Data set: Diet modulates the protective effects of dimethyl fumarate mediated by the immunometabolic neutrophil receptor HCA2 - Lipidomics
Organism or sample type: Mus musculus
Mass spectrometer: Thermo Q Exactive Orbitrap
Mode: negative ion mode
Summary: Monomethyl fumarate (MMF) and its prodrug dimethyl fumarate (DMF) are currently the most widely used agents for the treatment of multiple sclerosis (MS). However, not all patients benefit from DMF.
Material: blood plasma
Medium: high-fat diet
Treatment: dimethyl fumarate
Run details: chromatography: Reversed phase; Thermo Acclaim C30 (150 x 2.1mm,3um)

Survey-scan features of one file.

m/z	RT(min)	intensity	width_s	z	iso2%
2553.820	11.79	3.1e5	14	1	-
962.611	11.79	3.1e5	21	-	-
856.696	11.79	3.0e5	15	-	-
886.582	11.79	2.2e5	21	1	-
980.677	11.79	2.2e5	14	-	-
2663.783	11.79	2.0e5	11	1	-
873.671	11.79	1.9e5	17	-	-
2733.777	11.79	1.7e5	15	-	-
2478.800	11.79	1.6e5	14	1	-
1630.205	11.79	1.5e5	15	-	-
2707.766	11.79	1.3e5	17	-	-
1990.169	11.79	1.3e5	17	-	-
2687.775	11.79	1.3e5	14	1	-
1010.567	11.79	1.2e5	17	-	-
939.571	11.79	1.2e5	17	-	-
2615.782	11.79	1.1e5	15	-	-
1842.195	11.79	9.7e4	23	-	-
2056.141	11.79	8.7e4	23	1	-
954.567	11.79	8.3e4	27	-	-
1828.190	11.86	8.2e5	17	1	62
1472.884	11.86	7.2e5	15	1	28
1586.152	11.86	4.6e5	15	1	50
1896.176	11.86	4.1e5	17	1	57
800.562	11.86	3.4e5	15	-	-
1964.163	11.86	2.2e5	18	1	68
846.579	11.86	2.2e5	27	-	-
1778.174	11.86	2.1e5	38	1	51
900.635	11.86	1.5e5	21	-	-
1712.188	11.86	1.5e5	33	-	-
1846.170	11.86	1.4e5	26	1	56
940.567	11.86	1.2e5	15	-	-
1098.587	11.86	1.2e5	20	-	-
932.604	11.86	1.0e5	17	-	-
1914.151	11.86	1.0e5	39	-	-
1078.557	11.86	9.9e4	26	-	-
939.613	11.86	8.6e4	26	-	-
1033.573	11.86	8.2e4	20	-	-
910.520	11.92	4.5e5	14	1	-
1152.559	11.92	4.1e5	29	1	-
978.508	11.92	2.5e5	13	-	-
1872.173	11.92	2.1e5	27	1	58
1601.192	11.92	1.1e5	17	-	-
1470.870	11.92	1.0e5	13	-	-
2032.150	11.92	9.9e4	23	1	79
829.580	11.92	7.5e4	25	-	-
1982.146	11.92	7.5e4	24	-	-
1060.572	11.97	7.1e5	30	1	19
704.562	11.97	6.9e5	19	1	-
1128.559	11.97	3.9e5	29	1	-
834.604	11.97	3.8e5	19	1	-
906.586	11.97	3.7e5	16	1	-
852.578	11.97	2.8e5	19	1	-
878.555	11.97	2.4e5	12	-	-
1220.546	11.97	2.1e5	33	1	-
974.574	11.97	1.8e5	15	1	-
1627.211	11.97	1.6e5	12	-	-
1576.190	11.97	1.6e5	19	1	-
1264.533	11.97	1.5e5	22	-	-
1940.162	11.97	1.2e5	29	1	72
1288.535	11.97	1.1e5	39	1	-
982.551	11.97	1.0e5	19	1	-
1050.536	11.97	7.6e4	29	-	-
1009.578	11.97	7.4e4	29	-	-
1110.547	11.97	7.1e4	22	-	-
686.575	12.02	3.9e5	9	-	-
1602.206	12.02	1.9e5	19	1	60
832.570	12.02	1.9e5	15	1	-
892.646	12.02	1.5e5	15	-	-
900.552	12.02	1.5e5	15	1	-
1042.562	12.02	1.2e5	19	-	-
1672.194	12.02	1.1e5	15	1	95
1713.178	12.02	1.1e5	23	-	-
1103.546	12.02	1.1e5	22	-	-
1645.197	12.02	1.0e5	39	-	-
847.621	12.02	9.3e4	19	-	-
968.543	12.02	9.2e4	15	-	-
1781.159	12.02	8.7e4	15	-	-
1077.562	12.02	8.0e4	22	-	-
1059.560	12.02	7.1e4	22	-	-
1916.134	12.02	6.6e4	22	-	-
1795.169	12.02	6.2e4	12	-	-
908.641	12.07	2.9e5	19	1	-
815.632	12.07	2.8e5	15	-	-
1196.546	12.07	2.0e5	25	1	-
1680.228	12.07	1.6e5	30	1	103
1748.212	12.07	1.4e5	12	1	91
785.592	12.07	1.3e5	19	-	-
1534.863	12.07	1.1e5	12	1	-
1614.207	12.07	1.0e5	12	1	-
1740.178	12.07	1.0e5	15	-	-
1808.169	12.07	9.1e4	12	-	-
916.647	12.07	9.0e4	15	-	-
1884.186	12.07	8.0e4	12	-	-
1953.173	12.07	7.2e4	12	1	-
781.567	12.07	6.7e4	12	-	-
1036.534	12.07	6.1e4	15	-	-
868.523	12.07	5.3e4	12	-	-
2023.142	12.07	4.9e4	25	-	-
858.586	12.12	7.7e5	18	1	15
808.588	12.12	7.3e5	18	1	-
1072.573	12.12	5.7e5	18	1	23
926.572	12.12	5.4e5	22	1	19
994.557	12.12	4.5e5	22	1	16
1140.561	12.12	3.4e5	18	1	27
1062.544	12.12	3.0e5	22	1	23
1130.530	12.12	1.9e5	19	1	29
1198.518	12.12	1.5e5	19	1	-
674.515	12.12	1.5e5	15	-	-
1276.536	12.12	1.4e5	19	1	-
1816.196	12.12	1.3e5	12	1	81
1170.532	12.12	1.1e5	38	-	-
1265.535	12.12	8.6e4	25	-	-
804.615	12.12	8.6e4	15	-	-
1886.175	12.12	7.6e4	19	1	-
1654.211	12.12	6.5e4	21	1	-
1790.176	12.12	5.7e4	19	1	-
1944.131	12.12	4.8e4	12	-	-
1208.549	12.18	2.2e5	19	1	-
740.607	12.18	1.1e5	12	-	-
905.678	12.18	1.1e5	16	-	-
1058.558	12.18	9.9e4	22	-	-
786.613	12.18	9.8e4	12	-	-
1266.503	12.18	9.6e4	16	-	-
871.659	12.18	8.7e4	12	-	-
1332.520	12.18	8.4e4	22	-	-
1344.525	12.18	7.7e4	16	-	-
1334.491	12.18	6.6e4	16	-	-
1145.552	12.18	6.0e4	22	-	-
953.589	12.18	5.5e4	13	-	-
1011.547	12.18	5.4e4	19	-	-
1021.577	12.18	5.3e4	13	-	-
1144.549	12.18	5.2e4	13	-	-
860.546	12.23	5.4e5	13	1	21
928.533	12.23	3.0e5	13	1	-
836.544	12.23	1.5e5	12	-	-
889.584	12.23	1.1e5	19	-	-
730.543	12.23	9.5e4	12	-	-
885.603	12.23	9.4e4	16	-	-
725.560	12.23	5.0e4	13	-	-
890.633	12.23	4.7e4	12	-	-
1402.482	12.23	4.6e4	12	-	-
912.539	12.28	7.2e5	16	-	-
980.527	12.28	5.5e5	16	-	-
1048.514	12.28	3.6e5	12	-	-
768.520	12.28	2.1e5	12	1	-
836.509	12.28	8.7e4	12	-	-
588.899	12.28	8.3e4	16	-	-
1238.519	12.28	7.2e4	22	1	-
520.912	12.28	6.6e4	16	-	-
866.631	12.33	8.0e5	23	1	-
738.511	12.33	3.7e5	15	-	-
902.562	12.33	1.4e5	22	1	-
854.557	12.33	1.2e5	13	-	-
834.569	12.38	7.2e5	20	1	-
1048.573	12.38	6.2e5	26	1	-
814.600	12.38	6.0e5	20	1	-
976.590	12.38	4.4e5	26	1	-
1116.560	12.38	3.5e5	26	1	22
956.678	12.38	2.8e5	15	1	-
1044.577	12.38	2.3e5	26	1	21
1184.548	12.38	2.2e5	26	1	-
1112.562	12.38	1.7e5	22	1	-
1252.534	12.38	1.2e5	28	-	-
970.551	12.38	1.0e5	22	1	-
1038.539	12.38	8.8e4	22	-	-
1065.560	12.38	6.9e4	19	-	-
1550.154	12.44	4.2e5	13	1	54
726.546	12.44	2.7e5	20	-	-
2277.499	12.44	2.3e5	13	1	-
1619.147	12.44	2.2e5	13	1	-
1644.225	12.44	1.8e5	13	1	-
1640.229	12.44	1.5e5	13	1	43
1712.211	12.44	1.4e5	13	1	-
1724.136	12.44	1.4e5	20	1	54
1546.159	12.44	1.4e5	13	1	-
1882.199	12.44	1.3e5	13	-	-
1709.221	12.44	1.3e5	13	-	-
861.598	12.44	1.0e5	22	1	-
1848.188	12.44	9.4e4	13	-	-
756.556	12.44	9.4e4	17	-	-
1746.224	12.44	9.4e4	16	1	-
2345.482	12.44	7.6e4	13	-	-
888.635	12.44	7.6e4	16	-	-
876.493	12.44	7.0e4	16	-	-
1158.470	12.44	6.9e4	16	-	-
1776.205	12.44	6.1e4	16	-	-
929.587	12.44	5.6e4	26	-	-
1616.865	12.49	7.0e5	16	1	43
954.509	12.49	6.4e5	19	1	15
803.566	12.49	5.5e5	19	-	-
1515.385	12.49	4.9e5	13	2	-
982.693	12.49	4.6e5	13	1	-
343.995	12.49	4.3e5	245	1	-
764.527	12.49	4.1e5	16	1	-
2280.493	12.49	4.0e5	13	1	86
1549.381	12.49	3.5e5	13	-	-
870.670	12.49	3.2e5	13	-	-
1022.497	12.49	3.2e5	19	1	-
2318.509	12.49	3.0e5	13	1	91
1588.169	12.49	2.8e5	16	1	-
